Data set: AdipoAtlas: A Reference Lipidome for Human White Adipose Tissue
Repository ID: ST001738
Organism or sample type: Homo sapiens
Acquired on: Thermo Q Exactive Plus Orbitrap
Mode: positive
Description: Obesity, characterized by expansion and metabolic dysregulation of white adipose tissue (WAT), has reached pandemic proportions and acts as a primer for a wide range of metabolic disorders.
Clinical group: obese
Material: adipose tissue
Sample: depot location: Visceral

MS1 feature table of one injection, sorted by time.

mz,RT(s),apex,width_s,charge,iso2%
802.552,691,6.0e5,17,2,-
149.023,692,1.6e6,4,-,-
288.922,692,1.7e6,89,-,-
226.951,693,2.5e6,15,-,-
125.986,693,1.2e6,38,-,-
356.909,694,6.1e5,82,-,-
214.095,695,9.3e5,11,-,-
220.934,696,1.1e6,26,1,-
159.030,696,7.3e5,11,-,-
149.023,696,1.6e6,6,-,-
114.092,697,1.4e6,5,-,-
441.297,698,9.9e5,20,-,-
549.409,698,9.2e5,8,1,11
780.539,698,6.2e5,15,1,-
102.092,698,3.7e6,31,-,-
159.011,699,1.0e6,5,-,-
216.923,702,8.3e5,113,-,-
158.964,702,6.7e5,130,-,-
141.000,703,3.8e6,12,-,-
214.084,703,1.1e6,21,-,-
159.011,704,1.2e6,5,-,-
502.344,704,5.8e5,10,-,-
298.310,704,7.7e5,9,1,-
100.076,705,6.0e6,3,-,-
391.288,705,6.4e5,7,1,-
146.980,706,5.0e6,31,-,-
164.013,706,9.2e5,116,-,-
283.205,706,5.0e6,8,2,-
103.956,707,1.6e6,9,-,-
159.011,707,1.2e6,4,-,-
566.407,708,3.8e6,10,1,4
141.000,709,3.5e6,6,-,-
214.084,709,1.1e6,9,-,-
100.076,710,6.2e6,5,-,-
879.800,710,7.4e5,8,1,-
312.326,710,1.9e6,13,1,-
149.023,710,1.7e6,20,-,-
125.986,710,1.1e6,13,-,-
146.980,711,4.9e6,5,-,-
877.793,711,4.8e6,8,1,-
410.399,711,7.5e5,10,1,-
101.079,711,6.0e5,92,-,-
466.366,713,4.4e6,13,1,7
114.092,714,1.3e6,23,-,-
159.011,714,1.2e6,14,-,-
141.000,716,3.7e6,6,-,-
214.095,717,9.0e5,20,1,-
146.980,717,5.0e6,20,-,-
214.084,717,1.0e6,9,-,-
141.000,719,3.9e6,6,-,-
226.951,721,2.4e6,21,-,-
957.576,722,7.3e5,7,1,-
102.092,722,3.5e6,3,-,-
939.595,722,3.5e6,8,1,19
461.329,722,7.1e5,9,1,-
220.934,723,9.0e5,4,-,-
223.096,723,8.2e5,40,-,-
934.640,723,4.2e6,8,1,-
955.569,723,3.0e6,8,1,-
149.023,723,1.7e6,5,-,-
125.986,723,1.1e6,8,-,-
427.357,723,7.5e5,13,1,-
103.956,724,1.2e6,3,-,-
214.084,724,1.2e6,9,-,-
102.092,725,3.0e6,6,-,-
164.921,725,7.8e5,25,-,-
149.023,726,1.7e6,3,-,-
214.094,727,1.2e6,3,-,-
105.954,727,6.9e5,65,-,-
141.000,728,4.0e6,7,-,-
103.956,728,1.5e6,5,-,-
367.318,728,8.1e5,8,1,-
232.120,728,7.2e5,314,-,-
164.013,729,9.8e5,17,-,-
164.920,729,9.1e5,41,-,-
149.023,730,1.8e6,15,-,-
223.096,730,8.4e5,3,-,-
118.065,730,2.1e6,2,-,-
338.329,731,3.5e6,7,-,-
494.418,731,6.4e5,8,1,-
223.096,732,8.6e5,4,-,-
103.956,732,1.3e6,11,-,-
159.011,732,1.2e6,10,-,-
214.084,733,1.3e6,13,-,-
338.331,733,4.7e6,9,1,-
141.000,733,3.5e6,5,-,-
419.315,733,2.1e6,49,-,-
215.089,733,1.3e6,352,-,-
376.297,734,2.4e6,18,1,11
338.546,734,5.9e5,9,-,-
114.092,734,1.4e6,17,1,-
321.315,735,4.8e6,10,1,-
125.986,735,1.3e6,18,-,-
337.511,735,7.1e5,11,-,-
338.137,735,6.2e5,9,1,-
339.172,735,6.1e5,11,1,-
339.340,735,2.5e6,5,-,-
383.399,735,2.0e6,13,1,-
338.543,736,7.1e5,10,1,-
422.294,736,6.0e5,11,-,-
355.368,736,1.5e6,11,-,-
447.383,737,9.0e5,9,1,-
146.980,737,4.3e6,4,-,-
338.362,738,8.5e5,9,-,-
318.228,738,7.9e5,9,-,-
141.000,739,3.7e6,4,-,-
338.358,739,9.7e5,9,-,-
101.079,740,6.7e5,68,-,-
214.085,742,6.8e5,7,-,-
423.347,743,3.0e6,10,1,-
149.023,743,1.7e6,5,-,-
105.954,744,7.1e5,23,-,-
141.000,744,3.7e6,8,-,-
159.011,744,1.2e6,10,-,-
100.076,745,5.9e6,4,-,-
177.055,745,1.7e6,115,-,-
312.326,745,4.6e6,10,1,-
114.092,745,1.3e6,5,-,-
125.986,745,1.1e6,9,-,-
470.420,746,9.9e5,10,1,-
492.402,747,9.8e5,10,1,-
149.023,748,1.6e6,4,-,-
226.951,749,2.5e6,15,-,-
565.404,749,1.4e6,10,1,-
445.368,750,2.3e6,10,1,6
220.934,750,9.9e5,12,1,-
158.964,750,7.3e5,26,-,-
214.084,750,1.1e6,9,-,-
102.092,751,3.4e6,11,-,-
485.360,751,1.8e6,11,-,-
223.096,751,8.5e5,22,-,-
442.425,752,1.0e6,9,1,-
216.923,752,8.8e5,26,-,-
464.407,752,8.4e5,8,1,-
149.023,753,1.7e6,6,-,-
220.934,753,1.0e6,13,-,-
103.956,754,1.5e6,20,-,-
214.095,754,1.1e6,40,-,-
236.071,754,6.7e5,24,-,-
159.011,757,1.3e6,18,-,-
214.085,757,9.6e5,11,-,-
214.096,758,7.8e5,6,-,-
102.092,758,3.5e6,24,-,-
226.951,759,2.6e6,21,-,-
976.650,759,1.7e6,7,1,23
997.579,759,8.6e5,8,1,25
981.605,759,8.0e5,7,1,23
158.154,759,7.6e5,112,-,-
463.378,760,8.9e5,12,1,-
125.986,760,1.0e6,5,-,-
114.092,762,1.3e6,18,-,-
141.000,763,3.7e6,9,-,-
223.096,763,8.9e5,8,-,-
149.023,763,1.8e6,21,-,-
214.084,763,1.2e6,10,-,-
125.986,764,9.8e5,2,-,-
100.076,765,5.6e6,3,-,-
220.934,766,8.9e5,13,-,-
223.096,767,8.1e5,4,-,-
177.055,768,1.6e6,7,-,-
184.073,768,8.3e5,5,-,-
409.329,771,8.4e5,10,1,-
223.096,771,8.4e5,5,-,-
649.518,772,1.6e6,11,1,-
737.481,772,1.3e6,12,1,-
670.497,773,2.3e6,11,1,-
177.055,773,1.6e6,4,-,-
141.000,773,3.7e6,5,-,-
669.494,774,6.2e6,10,-,-
184.073,774,1.3e6,9,-,-
685.468,774,6.1e5,10,1,-
844.517,775,8.6e5,9,1,13
125.986,777,1.0e6,2,-,-
159.011,777,1.3e6,4,-,-
419.352,779,1.2e6,13,-,-
159.011,779,1.2e6,3,-,-
214.084,779,1.2e6,7,-,-
141.000,781,3.9e6,7,-,-
214.084,781,9.7e5,5,-,-
100.076,781,6.0e6,4,-,-
103.956,781,1.3e6,5,-,-
114.092,782,1.3e6,20,-,-
223.096,782,9.1e5,4,-,-
673.527,783,5.8e5,12,-,-
149.023,783,1.7e6,2,-,-
220.934,784,9.5e5,7,-,-
149.023,785,1.6e6,2,-,-
103.956,786,1.4e6,3,-,-
214.095,786,1.1e6,20,-,-
214.085,786,1.1e6,12,-,-
159.030,786,7.2e5,7,1,-
149.023,787,1.7e6,6,-,-
114.092,787,1.2e6,5,-,-
405.303,787,9.7e5,10,1,-
223.096,787,9.4e5,6,-,-
141.000,788,3.9e6,14,-,-
159.011,788,1.3e6,7,-,-
214.084,788,1.0e6,9,-,-
125.986,788,1.0e6,5,-,-
214.095,788,9.2e5,8,-,-
